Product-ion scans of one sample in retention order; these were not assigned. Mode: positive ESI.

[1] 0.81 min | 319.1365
vs 50-100%: 319.1372. m 4-15%: 84.0835; 97.0288; 114.0938; 142.0825; 143.1190; 151.0437; 157.0463; 172.0050; 192.1039; 198.9814; 200.0144; 211.1023; 219.1369; 221.0355; 232.9636; 234.9400; 237.1178; 238.0726; 249.0449; 275.1296; 279.9782; 295.0318; 297.0616; 299.2220; 301.1408; 305.7621; 317.1619.

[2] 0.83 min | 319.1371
vs 50-100%: 319.1349. m 4-15%: 86.9745; 99.0862; 102.0536; 136.0826; 143.0706; 170.0430; 170.0984; 181.0985; 181.9559; 187.1493; 189.9820; 192.9969; 201.1267; 210.9949; 223.1169; 227.0385; 245.0686; 254.9913; 260.0879; 260.1896; 271.0505; 277.0171; 304.1341; 317.0225. w 0-4%: 163.0011; 215.0841; 275.1709.

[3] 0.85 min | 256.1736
vs 50-100%: 239.1494. s 15-50%: 89.0591; 133.0869; 177.1065; 203.9379; 256.1759. m 4-15%: 74.9512; 107.0617; 113.9642; 117.9774; 131.0863; 131.9706; 150.0850; 164.1257; 170.9962; 175.0421; 177.0392; 202.1076; 209.1311; 213.9307; 214.2116; 221.1279.

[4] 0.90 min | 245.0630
vs 50-100%: 245.0613. m 4-15%: 81.0699; 102.9728; 113.0582; 115.0756; 121.0628; 157.0715; 174.9998; 181.1584; 188.0635; 190.9666; 212.0475; 219.1102; 221.0299. w 0-4%: 191.9580.

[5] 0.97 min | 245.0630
vs 50-100%: 245.0645. s 15-50%: 174.9953. m 4-15%: 90.0557; 90.0997; 117.0671; 119.0869; 128.9755; 133.0563; 135.0477; 139.0054; 140.9572; 172.9514; 176.9311; 176.9663; 188.0617; 189.0525; 221.0282; 239.0312.

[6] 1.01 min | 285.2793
vs 50-100%: 285.2798. s 15-50%: 79.0582; 89.1092; 90.0602; 97.0648; 97.1008; 98.1031; 110.1059; 116.0742; 132.1105; 143.1094; 148.0737; 149.1320; 157.0857; 163.1474; 171.0635; 172.1502; 180.0666; 225.1370; 233.0415; 257.0405; 266.0910; 266.1382; 278.9943; 280.9164; 282.0061. m 4-15%: 146.0981; 261.9048.

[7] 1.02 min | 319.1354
vs 50-100%: 319.1357. m 4-15%: 97.0613; 103.0976; 112.0447; 130.0465; 134.9995; 171.0354; 171.1332; 173.9848; 189.0645; 201.1193; 202.1246; 210.9878; 215.0027; 215.0926; 221.1233; 232.0002; 266.2558; 266.9977; 277.2152; 294.1627; 296.9710; 297.0217; 311.0772; 314.9762; 317.1063; 317.1759; 317.2039.

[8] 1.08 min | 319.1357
vs 50-100%: 319.1384. s 15-50%: 136.0755; 317.0423; 317.2188. m 4-15%: 112.1104; 131.0743; 149.0009; 164.9778; 168.9261; 190.9520; 204.0870; 221.0692; 227.1986; 229.0733; 247.0488; 258.1176; 258.1769; 261.1346; 272.1469; 289.0216; 290.9337; 297.0060; 299.1294; 303.1334; 308.0719; 314.9902; 317.1133.

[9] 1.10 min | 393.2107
vs 50-100%: 393.2089. m 4-15%: 104.0722; 105.0664; 136.0718; 146.0615; 149.0248; 167.0651; 205.0379; 254.0372; 280.1678; 286.8019; 323.9176; 345.0926; 347.1920; 362.2934; 364.2345; 387.8772. w 0-4%: 199.0717; 222.0996; 244.8688; 259.0641; 277.0967; 327.1620; 329.1747; 337.1871; 369.1007; 386.1485; 391.1579.

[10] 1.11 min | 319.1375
vs 50-100%: 319.1388. m 4-15%: 83.0844; 109.1017; 115.0716; 116.0692; 123.0434; 123.0768; 144.0805; 171.0868; 173.0894; 186.9289; 212.1074; 213.0110; 215.0388; 215.0943; 218.0538; 233.0734; 239.0253; 240.0604; 253.1839; 254.1747; 255.2312; 257.0579; 285.2591; 292.9419; 299.2292; 311.2272; 317.1935.

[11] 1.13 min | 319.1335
vs 50-100%: 319.1354. s 15-50%: 157.0622; 256.2405; 313.2485; 317.1234. m 4-15%: 80.0480; 133.9876; 137.0971; 146.0623; 158.9729; 161.0842; 170.0872; 172.9616; 179.9848; 203.0691; 211.0576; 219.0571; 221.1550; 224.0944; 244.9667; 256.9688; 274.1133; 274.1783; 289.1829; 317.0947.

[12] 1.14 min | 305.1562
vs 50-100%: 305.1563. m 4-15%: 77.0376; 83.0791; 84.0830; 112.0718; 113.0618; 147.0458; 160.0924; 160.8406; 163.0055; 196.9851; 203.0078; 222.8707; 222.9729; 258.1013; 258.9238; 303.1255. w 0-4%: 144.9884; 169.0107; 172.0195; 194.9659; 208.0689; 244.1742; 251.0770; 263.9020; 286.0407; 300.1948; 303.2348.

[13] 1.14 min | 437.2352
vs 50-100%: 437.2374. m 4-15%: 117.9974; 131.9746; 159.9837; 170.9786; 173.0127; 195.1810; 216.9712; 229.0364; 264.8911; 274.0614; 303.1911; 308.1444; 317.8845; 321.1245; 330.1814; 332.9508; 336.1646; 337.2033; 343.1030; 349.1935; 357.2315; 367.2521; 373.1674; 377.2648; 393.3017; 435.2326; 435.3398.

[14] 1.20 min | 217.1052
vs 50-100%: 217.1031. m 4-15%: 104.0710; 114.0917; 154.0295; 164.9597; 169.9516; 169.9910; 175.0062; 179.0590; 191.1214; 200.0930; 206.0729; 209.0790.

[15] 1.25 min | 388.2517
vs 50-100%: 89.0582; 133.0818; 371.2301. s 15-50%: 83.0846; 115.9909; 134.9773; 147.0696; 149.1324; 177.1097; 187.0788; 189.1574; 207.0305; 225.0425; 226.0446; 232.9921; 252.1251; 266.2554; 285.0562; 317.0068; 328.1808; 335.8580; 350.0652; 354.1847; 359.2585; 363.2365; 363.2603; 384.1700. m 4-15%: 109.1070.

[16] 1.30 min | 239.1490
vs 50-100%: 89.0620; 133.0847; 239.1504. s 15-50%: 82.0712; 90.0630; 134.0923; 154.0844; 160.0419; 163.0377; 166.0410; 170.0518; 170.9637; 179.1011; 184.9739; 196.9208; 229.0968. m 4-15%: 95.0858; 132.0794; 152.9277; 191.9882; 193.1437; 216.0489; 216.1054; 219.0725; 234.0682.

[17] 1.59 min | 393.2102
vs 50-100%: 393.2076. m 4-15%: 80.9461; 97.0748; 124.0832; 129.0013; 136.9286; 141.0000; 149.0222; 167.0390; 198.1120; 225.2729; 228.2050; 258.0519; 261.0050; 263.1271; 276.9939; 288.9240; 307.1497; 313.3667; 324.2005; 329.1714; 331.2222; 347.1931; 360.2679; 369.0594; 380.6581; 391.2581. w 0-4%: 327.1645.

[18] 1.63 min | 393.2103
vs 50-100%: 393.2083. m 4-15%: 138.9805; 146.0645; 149.0210; 177.0197; 207.0572; 221.9069; 224.0356; 231.1370; 234.1165; 237.9081; 281.1694; 298.0120; 323.1294; 327.1635; 334.1627; 334.1973; 345.1986; 346.1947; 349.1765; 351.0741; 365.1455. w 0-4%: 167.0272; 200.0126; 219.0315; 259.9036; 297.0481; 375.1282.

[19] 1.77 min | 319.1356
vs 50-100%: 319.1369. s 15-50%: 89.0569; 134.0600; 156.0835; 254.9934; 257.0271; 258.0299; 273.0075; 302.1226; 303.1420; 303.1730. m 4-15%: 85.0252; 132.9589; 153.1451; 169.0610; 172.9903; 185.1236; 186.9721; 199.0875; 220.9276; 224.9807; 261.1288; 274.2276; 277.1484.

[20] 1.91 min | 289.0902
vs 50-100%: 289.0902. m 4-15%: 127.9946; 129.0677; 131.9496; 141.0005; 165.0543; 177.0710; 181.0544; 183.1721; 207.0542; 212.0116; 222.0215; 227.2013; 227.9620; 229.2159; 229.9595; 240.0351; 243.0239; 260.9789; 264.8926; 270.1233; 287.1439. w 0-4%: 143.1160.

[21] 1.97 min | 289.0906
vs 50-100%: 289.0876. s 15-50%: 99.0937; 180.1530; 196.1351; 198.1080; 208.9522; 213.0590; 227.1948; 242.1628. m 4-15%: 139.0050; 166.9785; 169.1070; 191.9934; 225.9110; 262.8863; 270.1756; 284.0233; 287.1241; 287.2277.

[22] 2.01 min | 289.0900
vs 50-100%: 289.0913. s 15-50%: 168.0726. m 4-15%: 84.0805; 90.9467; 95.0844; 107.0475; 107.0862; 113.0592; 116.0695; 130.0902; 144.1058; 153.0710; 172.0834; 175.1100; 176.0648; 176.9582; 180.9924; 227.1973; 231.0901; 241.0433; 251.0814; 256.9509; 264.9931; 265.0975; 266.0032; 284.0158.

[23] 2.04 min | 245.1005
vs 50-100%: 245.0975. s 15-50%: 167.0872. m 4-15%: 119.0716; 161.9928; 168.9214; 181.9389; 187.0800; 202.2143; 227.1644; 238.0045; 239.9094; 243.0450.

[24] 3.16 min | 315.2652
vs 50-100%: 212.2009. m 4-15%: 213.2059; 313.1593. w 0-4%: 137.1355; 155.1417; 257.1173; 283.2109; 289.1641; 315.2628.

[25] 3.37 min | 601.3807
vs 50-100%: 143.1062. s 15-50%: 89.0584; 133.0863. m 4-15%: 144.1102; 146.0940; 177.1128; 187.1335; 213.1465; 599.2903. w 0-4%: 80.0550; 87.0432; 99.0784; 102.0647; 117.0877; 124.0824; 153.1282; 221.1333; 231.1578; 245.1271; 275.1804; 301.1479; 599.2308.

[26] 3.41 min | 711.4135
vs 50-100%: 711.4134. m 4-15%: 89.0580. w 0-4%: 87.0426; 131.0644; 133.0879; 143.1051; 144.1126; 145.1034; 159.1171; 166.0900; 177.1104; 180.0889; 193.0501; 203.1513; 215.1275; 229.1572; 269.1297; 287.1720; 300.1180; 367.1766; 385.0931; 429.1261; 595.3339; 649.1865; 708.3815; 708.4617; 709.3467; 709.4013.

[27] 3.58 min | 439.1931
vs 50-100%: 437.2387; 439.1946. m 4-15%: 79.0528; 105.0688; 107.0826; 117.0687; 137.1268; 154.0634; 155.1406; 161.1336; 171.1357; 179.0715; 199.0992; 225.1887; 230.1834; 233.0932; 237.1428; 259.0670; 259.1660; 280.2185; 321.0494; 339.2735; 379.1229; 379.1659; 380.1842; 381.1928; 436.6898; 437.2981.

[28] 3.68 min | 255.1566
vs 50-100%: 255.1555. s 15-50%: 98.9728; 195.1440. m 4-15%: 79.0546; 85.0798; 89.0564; 95.0821; 100.9494; 123.0784; 131.0862; 135.1139; 139.9962; 159.1140; 160.8378; 163.1497; 171.0124; 177.1351; 219.2065; 242.1519.

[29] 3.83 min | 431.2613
vs 50-100%: 431.2606. m 4-15%: 137.0451; 429.2827. w 0-4%: 81.0691; 85.1032; 121.0990; 131.0853; 133.0644; 136.0625; 280.2737; 287.1498; 297.1319; 298.2740; 387.2310; 415.2711; 429.3400.

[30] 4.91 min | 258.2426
vs 50-100%: 230.2477; 258.2412. s 15-50%: 240.2327. m 4-15%: 231.2482. w 0-4%: 86.0591; 227.2200.

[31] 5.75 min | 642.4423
vs 50-100%: 227.2006. s 15-50%: 642.4413. m 4-15%: 89.0587; 228.2033; 299.2560; 323.2946; 639.3417; 640.3410. w 0-4%: 81.0694; 87.0424; 93.0687; 95.0846; 109.1001; 121.1001; 133.0860; 133.0986; 135.1166; 177.1109; 205.1100; 287.2733; 300.2598; 305.2846; 324.2974; 359.2773; 639.4069; 640.4113.

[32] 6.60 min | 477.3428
vs 50-100%: 255.2319. s 15-50%: 256.2354; 283.2635. m 4-15%: 89.0577. w 0-4%: 120.0779; 133.0857.

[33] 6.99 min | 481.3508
vs 50-100%: 481.3504. m 4-15%: 464.3891. w 0-4%: 198.1119; 284.2668; 310.2180; 336.2314; 435.3835; 436.3960; 465.3932; 479.3397.

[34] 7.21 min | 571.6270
vs 50-100%: 571.6269. m 4-15%: 569.6476. w 0-4%: 89.0972; 133.1429; 177.1869; 315.2750; 327.3415; 525.6034; 551.6838; 552.6929.

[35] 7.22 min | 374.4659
vs 50-100%: 152.1357. s 15-50%: 94.1053; 95.1265. m 4-15%: 81.1032; 93.1092; 108.1266; 120.1326; 124.1273; 134.1527; 140.1304; 145.1635; 153.1387; 161.1940; 166.1547; 190.2426; 193.1324; 318.3762; 355.4129. w 0-4%: 106.1073; 107.1336; 109.1282; 109.1478; 126.1117; 141.1340; 190.1095; 205.1994; 260.8251; 262.2853.

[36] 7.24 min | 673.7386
vs 50-100%: 673.7390. m 4-15%: 160.1432; 671.7551. w 0-4%: 87.0812; 89.0973; 91.0923; 102.1087; 117.1408; 118.1429; 119.1388; 121.1529; 133.1421; 134.1443; 137.1630; 145.1627; 146.1765; 159.1884; 175.2066; 177.1880; 199.2551; 221.2280; 233.2789; 265.2810; 417.3872; 653.7587; 657.7352; 670.7462; 670.8013.

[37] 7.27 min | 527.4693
vs 50-100%: 527.4687. s 15-50%: 311.3609. m 4-15%: 89.0778; 312.3647. w 0-4%: 81.0859; 95.1047; 97.1213; 109.1259; 133.1138; 142.0565; 144.1068; 149.1654; 166.1239; 177.1492; 188.1433; 227.2486; 267.3241; 284.3318; 289.3495; 313.3701; 524.4397; 524.4785; 524.9279; 525.4039; 525.4877.

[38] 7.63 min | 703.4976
vs 50-100%: 703.4967. s 15-50%: 701.4812. w 0-4%: 87.0425; 89.0581; 95.0839; 133.0866; 227.2017; 228.2013; 255.2367; 283.2667; 311.2946; 312.2980; 313.3019; 341.3131; 345.3141; 419.2366; 525.3896; 585.4196; 700.4768; 700.5497; 701.3886.

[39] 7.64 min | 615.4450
vs 50-100%: 613.4293; 615.4443.

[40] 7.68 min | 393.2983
vs 50-100%: 393.2983. s 15-50%: 149.0231. m 4-15%: 167.0348. w 0-4%: 121.0264; 150.0259; 281.1771; 391.2997.

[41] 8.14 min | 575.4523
vs 50-100%: 199.1695; 227.2007. s 15-50%: 339.3265. m 4-15%: 200.1725; 228.2036; 340.3300. w 0-4%: 311.2955.

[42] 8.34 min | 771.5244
vs 50-100%: 771.5258. s 15-50%: 311.2953; 545.3324. m 4-15%: 227.1993; 312.3003; 546.3339. w 0-4%: 83.0841; 89.0569; 117.0885; 131.1073; 133.0873; 175.1330; 199.1703; 228.2048; 233.1716; 255.2274; 353.3397; 354.3465; 457.2770; 517.2974; 518.3020; 547.3401; 571.3511; 573.3609; 767.5782; 768.5732; 769.5781; 769.6790.

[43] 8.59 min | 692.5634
vs 50-100%: 227.2005. s 15-50%: 692.5672. m 4-15%: 171.1373; 199.1689; 228.2044; 255.2317; 283.2641. w 0-4%: 284.2643.

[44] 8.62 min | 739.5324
vs 50-100%: 739.5328. s 15-50%: 227.2005. m 4-15%: 171.1384; 228.2046; 736.5923; 737.5951. w 0-4%: 117.0895; 172.1402; 199.1677; 200.1719; 229.2057; 255.2321; 283.2623; 284.2654; 309.2742; 310.2825; 311.2925; 457.2768; 595.4305; 735.5770.

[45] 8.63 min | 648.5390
vs 50-100%: 227.2003. s 15-50%: 283.2630; 648.5391. m 4-15%: 171.1378; 199.1683; 228.2043; 255.2316. w 0-4%: 284.2651.

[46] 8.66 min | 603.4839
vs 50-100%: 227.2009. s 15-50%: 171.1380; 283.2632. m 4-15%: 199.1684; 228.2031; 255.2324; 284.2679. w 0-4%: 98.9823.

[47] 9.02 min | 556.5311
vs 50-100%: 538.5203; 556.5331. s 15-50%: 266.2850; 284.2963; 520.5098; 539.5234. m 4-15%: 81.0697; 95.0848; 109.1014; 254.2479; 254.2841; 270.2785; 272.2604; 285.2999; 302.3073; 303.3125; 521.5146; 540.5259. w 0-4%: 83.0833; 97.0640; 97.1001; 111.1178; 123.1159; 252.2711; 267.2803; 326.3033; 536.5067; 538.4339.

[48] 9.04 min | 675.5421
vs 50-100%: 227.2007; 255.2321. m 4-15%: 199.1693; 228.2037; 256.2356; 283.2638.

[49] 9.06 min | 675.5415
vs 50-100%: 227.2006; 255.2318. s 15-50%: 199.1692; 256.2357; 283.2633. m 4-15%: 171.1371; 228.2038; 284.2674; 311.2946. w 0-4%: 200.1727.

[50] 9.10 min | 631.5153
vs 50-100%: 227.2005; 255.2316. m 4-15%: 199.1684; 228.2041; 256.2358; 283.2638.

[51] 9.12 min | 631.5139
vs 50-100%: 227.2002; 255.2318. s 15-50%: 199.1693; 256.2346; 283.2621. m 4-15%: 228.2038. w 0-4%: 171.1376; 200.1747; 284.2670.

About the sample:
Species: Homo sapiens
Instrument: maXis
Preparation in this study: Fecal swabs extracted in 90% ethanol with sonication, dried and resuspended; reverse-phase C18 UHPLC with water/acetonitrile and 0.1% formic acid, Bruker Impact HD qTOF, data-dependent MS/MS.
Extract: 90% ethanol
Material: feces (swab extract)
Study: AMG 500 09202016
Tags: Fecal, American Gut, Vegetarian, Carnivore
